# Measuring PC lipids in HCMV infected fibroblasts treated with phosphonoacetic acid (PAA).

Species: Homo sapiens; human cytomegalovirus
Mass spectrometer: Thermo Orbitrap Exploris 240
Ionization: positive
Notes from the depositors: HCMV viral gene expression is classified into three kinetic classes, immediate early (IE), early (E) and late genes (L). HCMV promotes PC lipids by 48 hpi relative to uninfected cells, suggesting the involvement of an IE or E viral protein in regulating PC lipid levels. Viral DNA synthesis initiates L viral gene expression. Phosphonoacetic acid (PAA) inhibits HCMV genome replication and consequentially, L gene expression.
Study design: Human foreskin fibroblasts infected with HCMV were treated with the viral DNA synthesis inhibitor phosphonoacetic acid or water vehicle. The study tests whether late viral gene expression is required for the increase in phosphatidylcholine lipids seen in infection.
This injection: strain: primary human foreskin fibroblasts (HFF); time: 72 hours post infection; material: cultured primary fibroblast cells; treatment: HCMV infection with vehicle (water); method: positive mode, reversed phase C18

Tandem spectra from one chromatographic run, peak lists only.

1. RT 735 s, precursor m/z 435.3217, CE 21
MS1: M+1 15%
[
56.075 = 0.273
60.083 = 0.229
114.080 = 0.226
132.928 = 0.230
136.976 = 0.265
148.020 = 0.240
202.090 = 0.500
376.055 = 0.251
404.107 = 0.229
422.790 = 0.251
435.326 = 1.000
]

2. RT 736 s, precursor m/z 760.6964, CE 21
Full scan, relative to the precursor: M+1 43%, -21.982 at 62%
[
86.012 = 0.044
149.045 = 0.077
184.073 = 1.000
230.006 = 0.050
281.051 = 0.072
299.062 = 0.161
300.061 = 0.065
301.059 = 0.115
319.671 = 0.052
326.168 = 0.051
357.066 = 0.053
366.260 = 0.052
417.035 = 0.093
429.085 = 0.064
431.088 = 0.052
472.888 = 0.047
760.694 = 0.262
]

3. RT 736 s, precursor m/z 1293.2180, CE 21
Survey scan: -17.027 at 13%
[
135.117 = 0.022
147.117 = 0.043
161.132 = 0.028
243.211 = 0.022
369.352 = 1.000
370.355 = 0.045
642.617 = 0.021
668.634 = 0.159
]

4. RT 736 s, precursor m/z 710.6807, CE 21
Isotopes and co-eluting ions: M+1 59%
[
76.110 = 0.188
101.908 = 0.157
102.128 = 0.281
156.804 = 0.195
217.232 = 0.154
487.049 = 0.196
495.669 = 0.182
639.420 = 0.185
710.683 = 1.000
]

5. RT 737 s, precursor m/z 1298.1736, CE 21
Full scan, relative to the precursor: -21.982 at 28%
[
305.245 = 0.078
647.573 = 0.069
673.589 = 1.000
674.592 = 0.088
1298.175 = 0.098
]

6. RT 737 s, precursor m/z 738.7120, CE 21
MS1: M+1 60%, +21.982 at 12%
[
88.112 = 1.000
]

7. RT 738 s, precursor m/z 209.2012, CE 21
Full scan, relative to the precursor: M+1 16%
[
149.023 = 0.061
167.034 = 0.009
209.201 = 1.000
]

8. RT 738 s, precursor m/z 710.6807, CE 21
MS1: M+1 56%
[
88.112 = 1.000
198.173 = 0.278
256.774 = 0.218
396.892 = 0.320
397.264 = 0.249
409.750 = 0.230
506.224 = 0.222
]

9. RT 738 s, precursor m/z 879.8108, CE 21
[
95.086 = 0.029
109.101 = 0.015
135.117 = 0.013
265.252 = 0.018
266.257 = 0.025
267.260 = 0.013
275.255 = 0.010
337.948 = 0.010
340.262 = 0.011
394.829 = 0.011
394.866 = 0.011
453.407 = 0.011
576.513 = 0.013
577.515 = 0.073
578.521 = 0.247
579.525 = 0.438
580.528 = 0.337
603.533 = 0.024
604.536 = 0.109
605.541 = 0.234
606.545 = 0.171
607.554 = 0.040
608.562 = 0.022
663.630 = 0.012
732.625 = 0.010
879.812 = 1.000
]

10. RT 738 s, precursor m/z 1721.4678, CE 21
[
167.055 = 0.022
221.084 = 0.229
222.085 = 0.031
225.043 = 0.159
239.095 = 0.122
253.458 = 0.014
281.052 = 0.118
282.053 = 0.022
285.010 = 0.041
295.103 = 0.068
299.061 = 0.165
300.061 = 0.035
341.019 = 0.061
355.070 = 0.203
356.071 = 0.068
359.029 = 0.106
369.120 = 0.024
400.987 = 0.022
415.037 = 0.053
429.089 = 0.103
430.088 = 0.028
503.104 = 0.023
932.098 = 0.016
937.733 = 0.014
1412.799 = 0.014
1646.874 = 0.014
1704.447 = 0.036
1721.467 = 1.000
]

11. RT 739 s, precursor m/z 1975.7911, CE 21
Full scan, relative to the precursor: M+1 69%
[
305.245 = 0.087
673.589 = 1.000
674.592 = 0.532
1324.189 = 0.137
1325.192 = 0.255
1326.199 = 0.022
]

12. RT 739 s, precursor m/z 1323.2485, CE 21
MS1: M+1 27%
[
305.245 = 0.073
369.352 = 0.033
370.355 = 0.040
371.359 = 0.025
673.589 = 1.000
]

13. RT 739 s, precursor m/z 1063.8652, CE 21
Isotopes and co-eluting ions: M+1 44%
[
301.142 = 0.038
413.266 = 1.000
414.270 = 0.043
]

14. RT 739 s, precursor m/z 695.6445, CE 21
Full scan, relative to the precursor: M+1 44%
[
77.917 = 0.263
77.940 = 0.298
102.128 = 1.000
441.772 = 0.268
462.142 = 0.288
599.576 = 0.290
]

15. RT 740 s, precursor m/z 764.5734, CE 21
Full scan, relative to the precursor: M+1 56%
[
102.128 = 1.000
764.574 = 0.323
]

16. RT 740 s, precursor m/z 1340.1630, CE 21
[
233.276 = 0.071
307.314 = 0.078
317.936 = 0.070
330.912 = 0.071
364.030 = 0.068
525.508 = 0.071
566.671 = 0.080
689.564 = 0.936
690.568 = 1.000
691.567 = 0.102
1119.845 = 0.077
1211.518 = 0.083
]

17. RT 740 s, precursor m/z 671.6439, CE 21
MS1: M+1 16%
[
80.917 = 0.283
268.306 = 0.295
370.355 = 0.721
371.359 = 1.000
372.363 = 0.566
395.350 = 0.312
423.126 = 0.324
449.390 = 0.279
478.659 = 0.332
520.075 = 0.276
643.172 = 0.263
]

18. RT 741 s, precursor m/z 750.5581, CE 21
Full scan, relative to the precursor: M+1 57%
[
88.112 = 1.000
750.558 = 0.531
]

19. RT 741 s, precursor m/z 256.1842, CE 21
[
125.107 = 0.006
194.009 = 0.053
256.184 = 1.000
]

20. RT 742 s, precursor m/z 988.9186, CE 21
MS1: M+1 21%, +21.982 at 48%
[
103.131 = 0.350
121.029 = 0.053
138.888 = 0.049
145.059 = 0.059
253.289 = 0.052
338.341 = 0.062
343.157 = 0.053
434.266 = 0.048
462.862 = 0.059
538.772 = 0.050
988.916 = 1.000
]

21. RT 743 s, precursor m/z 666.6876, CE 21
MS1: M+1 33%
[
70.909 = 0.027
72.041 = 0.030
102.128 = 1.000
174.056 = 0.029
182.208 = 0.031
184.040 = 0.029
281.298 = 0.029
379.977 = 0.026
381.401 = 0.027
420.509 = 0.027
445.881 = 0.028
498.270 = 0.028
565.569 = 0.152
666.685 = 0.181
]

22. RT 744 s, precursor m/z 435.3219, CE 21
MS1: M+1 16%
[
52.357 = 0.281
55.203 = 0.237
66.404 = 0.267
67.274 = 0.259
103.521 = 0.223
122.954 = 0.239
123.253 = 0.241
135.299 = 0.225
239.397 = 0.243
239.606 = 0.228
435.326 = 1.000
]

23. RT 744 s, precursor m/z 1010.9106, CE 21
[
184.074 = 0.075
293.222 = 0.047
381.293 = 0.053
518.273 = 0.064
544.340 = 0.047
637.937 = 0.049
1010.912 = 1.000
]

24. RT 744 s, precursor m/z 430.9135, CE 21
[
60.081 = 0.087
64.978 = 0.131
67.939 = 0.031
158.964 = 1.000
201.070 = 0.030
276.234 = 0.029
284.290 = 0.032
311.295 = 0.049
370.772 = 0.031
430.915 = 0.145
]

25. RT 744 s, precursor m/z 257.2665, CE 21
[
59.908 = 0.008
113.076 = 0.009
184.054 = 0.008
195.013 = 0.023
196.006 = 0.010
230.886 = 0.008
257.267 = 1.000
]

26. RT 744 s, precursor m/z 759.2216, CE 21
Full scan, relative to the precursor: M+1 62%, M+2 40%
[
95.046 = 0.035
149.045 = 0.041
184.073 = 0.144
268.137 = 0.033
281.051 = 0.095
282.053 = 0.054
299.063 = 0.177
300.063 = 0.103
305.831 = 0.042
341.019 = 0.035
345.323 = 0.035
355.070 = 0.061
359.030 = 0.083
360.030 = 0.054
414.820 = 0.040
415.037 = 0.056
416.038 = 0.083
429.089 = 0.056
430.088 = 0.073
444.173 = 0.036
504.107 = 0.062
635.744 = 0.043
759.222 = 1.000
]

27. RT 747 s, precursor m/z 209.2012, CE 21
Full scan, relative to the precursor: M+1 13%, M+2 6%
[
149.023 = 0.043
167.034 = 0.006
209.201 = 1.000
]

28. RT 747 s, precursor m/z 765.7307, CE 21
[
88.112 = 0.095
102.128 = 1.000
103.131 = 0.160
]

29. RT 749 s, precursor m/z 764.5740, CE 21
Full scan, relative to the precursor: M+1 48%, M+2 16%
[
88.112 = 0.044
102.128 = 1.000
764.574 = 0.344
]

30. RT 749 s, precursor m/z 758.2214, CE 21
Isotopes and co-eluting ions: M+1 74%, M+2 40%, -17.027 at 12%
[
108.939 = 0.032
111.015 = 0.031
147.047 = 0.025
149.045 = 0.116
157.129 = 0.029
182.933 = 0.026
184.073 = 0.096
205.765 = 0.028
221.085 = 0.078
225.043 = 0.068
239.095 = 0.047
281.052 = 0.128
299.062 = 0.283
341.019 = 0.091
355.069 = 0.178
359.027 = 0.144
408.711 = 0.033
415.037 = 0.170
429.088 = 0.179
503.106 = 0.115
758.221 = 1.000
]

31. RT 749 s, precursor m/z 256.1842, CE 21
[
88.076 = 0.007
102.091 = 0.006
125.107 = 0.007
194.009 = 0.046
256.184 = 1.000
]

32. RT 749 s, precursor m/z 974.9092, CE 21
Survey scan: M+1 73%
[
102.128 = 1.000
112.857 = 0.031
174.825 = 0.032
218.855 = 0.031
234.987 = 0.035
418.981 = 0.034
974.910 = 0.636
]

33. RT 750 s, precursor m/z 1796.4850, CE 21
[
167.055 = 0.024
221.084 = 0.201
222.085 = 0.029
225.043 = 0.108
226.044 = 0.015
239.095 = 0.094
240.095 = 0.016
281.051 = 0.106
285.010 = 0.022
295.104 = 0.046
299.062 = 0.116
300.061 = 0.034
341.017 = 0.064
342.019 = 0.017
344.977 = 0.014
355.070 = 0.216
356.071 = 0.058
357.068 = 0.025
359.028 = 0.063
360.029 = 0.017
369.121 = 0.018
400.984 = 0.016
415.037 = 0.046
416.037 = 0.016
429.089 = 0.099
430.089 = 0.034
1779.459 = 0.018
1796.484 = 1.000
]

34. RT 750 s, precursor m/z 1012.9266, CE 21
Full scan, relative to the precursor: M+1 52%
[
134.035 = 0.106
164.155 = 0.113
195.914 = 0.094
229.192 = 0.103
262.104 = 0.094
268.142 = 0.112
439.274 = 0.108
498.128 = 0.116
551.657 = 0.101
666.756 = 0.114
867.009 = 0.099
971.007 = 0.112
1012.929 = 1.000
]

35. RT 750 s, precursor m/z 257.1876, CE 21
[
59.966 = 0.010
109.121 = 0.010
195.012 = 0.039
196.005 = 0.018
203.026 = 0.011
257.188 = 1.000
]

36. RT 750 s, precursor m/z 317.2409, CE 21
[
72.967 = 0.125
102.128 = 1.000
115.138 = 0.124
202.785 = 0.131
]

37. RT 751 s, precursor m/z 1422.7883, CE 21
[
168.032 = 0.830
234.885 = 0.737
299.754 = 0.936
331.315 = 0.795
433.087 = 0.897
550.940 = 0.841
600.777 = 0.866
609.525 = 1.000
663.772 = 0.954
1318.697 = 0.966
]

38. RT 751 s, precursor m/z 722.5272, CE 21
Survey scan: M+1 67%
[
306.179 = 0.165
377.742 = 0.157
552.332 = 0.580
608.393 = 0.747
664.458 = 1.000
694.985 = 0.183
]

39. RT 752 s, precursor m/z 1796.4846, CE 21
[
177.427 = 0.265
221.084 = 0.986
222.085 = 0.318
223.081 = 0.443
225.042 = 0.632
226.043 = 0.340
239.094 = 0.385
279.235 = 0.248
281.052 = 0.550
282.050 = 0.340
295.103 = 0.323
299.061 = 0.772
341.018 = 0.243
355.069 = 1.000
356.071 = 0.431
357.067 = 0.420
358.070 = 0.269
359.028 = 0.305
361.025 = 0.281
429.088 = 0.620
506.937 = 0.244
530.581 = 0.286
579.556 = 0.247
594.768 = 0.293
672.998 = 0.271
820.977 = 0.266
1191.730 = 0.255
1718.125 = 0.383
]

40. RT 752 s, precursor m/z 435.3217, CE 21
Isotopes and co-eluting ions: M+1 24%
[
82.968 = 0.221
114.047 = 0.200
137.827 = 0.229
357.176 = 0.254
435.326 = 1.000
]

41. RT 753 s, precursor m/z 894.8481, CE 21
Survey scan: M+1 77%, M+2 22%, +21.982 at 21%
[
95.017 = 0.012
96.078 = 0.011
101.126 = 0.014
151.924 = 0.012
894.848 = 1.000
]

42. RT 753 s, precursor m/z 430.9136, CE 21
[
53.947 = 0.025
60.081 = 0.096
64.977 = 0.112
140.984 = 0.031
158.964 = 1.000
430.914 = 0.156
]

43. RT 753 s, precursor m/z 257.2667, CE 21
[
69.983 = 0.010
69.985 = 0.008
76.982 = 0.008
195.013 = 0.025
196.006 = 0.017
211.074 = 0.009
257.267 = 1.000
]

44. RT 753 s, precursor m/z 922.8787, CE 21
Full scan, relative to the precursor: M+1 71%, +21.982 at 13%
[
107.931 = 0.030
281.085 = 0.036
466.065 = 0.027
545.162 = 0.030
922.883 = 1.000
]

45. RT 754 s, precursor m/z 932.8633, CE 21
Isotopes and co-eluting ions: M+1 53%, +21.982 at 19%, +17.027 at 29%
[
102.128 = 0.099
104.122 = 0.081
168.910 = 0.085
932.866 = 1.000
]

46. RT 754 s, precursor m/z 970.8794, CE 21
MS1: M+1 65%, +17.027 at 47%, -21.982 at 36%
[
222.042 = 0.045
257.198 = 0.047
267.025 = 0.044
359.247 = 0.055
757.327 = 0.055
826.267 = 0.052
846.361 = 0.050
970.880 = 1.000
]

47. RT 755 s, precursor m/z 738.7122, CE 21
[
130.050 = 0.663
145.869 = 0.764
230.000 = 1.000
449.389 = 0.929
726.460 = 0.872
]

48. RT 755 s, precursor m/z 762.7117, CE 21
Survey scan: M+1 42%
[
102.128 = 0.208
184.073 = 0.328
203.085 = 1.000
230.136 = 0.197
230.152 = 0.220
431.086 = 0.242
577.519 = 0.370
762.714 = 0.807
]

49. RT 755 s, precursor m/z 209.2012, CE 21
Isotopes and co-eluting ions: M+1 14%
[
149.023 = 0.042
167.034 = 0.008
203.085 = 0.009
209.201 = 1.000
]

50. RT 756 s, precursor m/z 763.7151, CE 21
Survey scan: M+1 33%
[
102.128 = 1.000
763.714 = 0.030
]

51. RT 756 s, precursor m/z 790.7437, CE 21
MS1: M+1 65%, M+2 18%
[
86.034 = 0.094
88.112 = 1.000
89.019 = 0.081
93.867 = 0.076
145.059 = 0.079
207.152 = 0.094
605.554 = 0.584
606.557 = 0.098
790.743 = 0.202
]
